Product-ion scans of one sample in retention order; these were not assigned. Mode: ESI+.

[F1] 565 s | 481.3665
163.091: 0.054; 165.090: 0.069; 167.057: 0.082; 179.066: 0.069; 180.071: 0.081; 191.102: 0.074; 223.062: 0.122; 223.149: 0.057;
225.046: 0.054; 226.049: 0.077; 299.068: 0.064; 340.253: 0.057; 383.331: 0.067; 399.249: 0.062; 463.274: 0.060; 479.275: 0.069;
479.341: 0.136; 481.364: 1.000

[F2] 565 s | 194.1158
135.044: 0.281; 135.095: 0.091; 170.935: 0.076; 170.959: 0.082; 177.005: 0.085; 194.114: 1.000

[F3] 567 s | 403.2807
93.073: 0.074; 154.097: 0.091; 155.033: 0.076; 187.109: 0.065; 219.101: 0.062; 219.193: 0.065; 243.215: 0.076; 261.147: 0.076;
299.162: 0.088; 299.276: 0.065; 305.243: 0.065; 311.192: 0.103; 323.911: 0.088; 329.191: 0.071; 353.195: 0.091; 358.335: 0.106;
383.353: 0.065; 403.283: 1.000

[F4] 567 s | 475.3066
97.102: 0.113; 135.113: 0.072; 138.136: 0.040; 145.031: 0.049; 149.015: 0.041; 159.028: 0.067; 177.053: 1.000; 195.106: 0.041;
227.094: 0.044; 262.112: 0.045; 340.134: 0.051; 347.175: 0.051; 391.261: 0.041; 433.108: 0.042; 437.224: 0.045; 439.309: 0.041;
472.341: 0.055; 473.316: 0.097

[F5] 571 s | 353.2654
80.951: 0.107; 149.127: 0.098; 150.102: 0.079; 174.988: 0.082; 184.075: 0.177; 185.023: 0.098; 190.013: 0.079; 220.103: 0.085;
249.064: 0.101; 309.154: 0.088; 331.921: 0.085; 333.248: 0.079; 340.256: 0.082; 343.284: 0.085; 351.247: 0.079; 351.279: 0.171;
351.760: 0.098; 353.265: 1.000

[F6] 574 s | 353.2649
77.039: 0.060; 83.088: 0.044; 90.056: 0.038; 97.062: 0.052; 119.090: 0.052; 136.076: 0.051; 174.989: 0.051; 184.068: 0.106;
234.225: 0.040; 247.049: 0.038; 264.267: 0.065; 293.131: 0.043; 326.079: 0.043; 331.224: 0.038; 350.753: 0.054; 351.224: 0.228;
351.281: 0.085; 353.263: 1.000

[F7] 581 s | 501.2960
181.079: 0.028; 240.140: 0.028; 241.067: 0.034; 241.187: 0.029; 350.259: 0.028; 350.745: 0.034; 359.156: 0.028; 363.263: 0.033;
366.243: 0.047; 368.261: 0.034; 454.410: 0.037; 481.263: 0.046; 498.228: 0.030; 498.278: 0.044; 498.323: 0.053; 498.368: 0.067;
499.342: 0.197; 501.297: 1.000

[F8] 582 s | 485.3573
95.087: 0.024; 162.013: 0.034; 165.091: 0.024; 187.068: 0.024; 197.079: 0.028; 198.085: 0.038; 241.060: 0.029; 313.268: 0.027;
321.273: 0.152; 322.270: 0.032; 323.284: 0.040; 467.362: 0.030; 482.316: 0.049; 482.382: 0.074; 483.304: 0.062; 483.343: 0.116;
483.380: 0.162; 485.357: 1.000

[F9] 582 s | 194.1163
79.055: 0.084; 98.979: 0.062; 108.961: 0.062; 119.018: 0.072; 120.087: 0.131; 126.045: 0.088; 134.047: 0.088; 135.044: 0.116;
145.031: 0.072; 150.050: 0.081; 161.108: 0.106; 163.013: 0.069; 168.116: 0.112; 170.956: 0.072; 177.151: 0.078; 181.112: 0.103;
187.022: 0.069; 194.113: 1.000

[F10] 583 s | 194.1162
110.101: 0.050; 123.120: 0.094; 135.043: 0.375; 137.036: 0.070; 143.051: 0.106; 150.069: 0.135; 165.025: 0.065; 171.030: 0.050;
176.033: 0.059; 177.075: 0.053; 181.096: 0.088; 184.950: 0.059; 194.119: 1.000

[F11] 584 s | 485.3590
87.083: 0.030; 159.077: 0.027; 159.115: 0.025; 165.053: 0.030; 167.066: 0.046; 197.054: 0.022; 197.080: 0.084; 202.056: 0.030;
211.096: 0.050; 313.273: 0.052; 321.274: 0.180; 322.283: 0.057; 327.196: 0.026; 410.225: 0.026; 482.297: 0.030; 482.365: 0.085;
483.374: 0.350; 485.357: 1.000

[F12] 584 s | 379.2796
155.006: 0.023; 160.123: 0.020; 184.068: 0.021; 203.016: 0.019; 229.140: 0.027; 290.102: 0.021; 331.213: 0.021; 334.159: 0.044;
334.314: 0.022; 337.194: 0.018; 343.173: 0.019; 343.287: 0.021; 345.755: 0.024; 357.193: 0.045; 357.972: 0.022; 361.210: 0.020;
377.268: 0.109; 379.280: 1.000

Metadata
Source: Mus musculus
Acquired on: maXis
Preparation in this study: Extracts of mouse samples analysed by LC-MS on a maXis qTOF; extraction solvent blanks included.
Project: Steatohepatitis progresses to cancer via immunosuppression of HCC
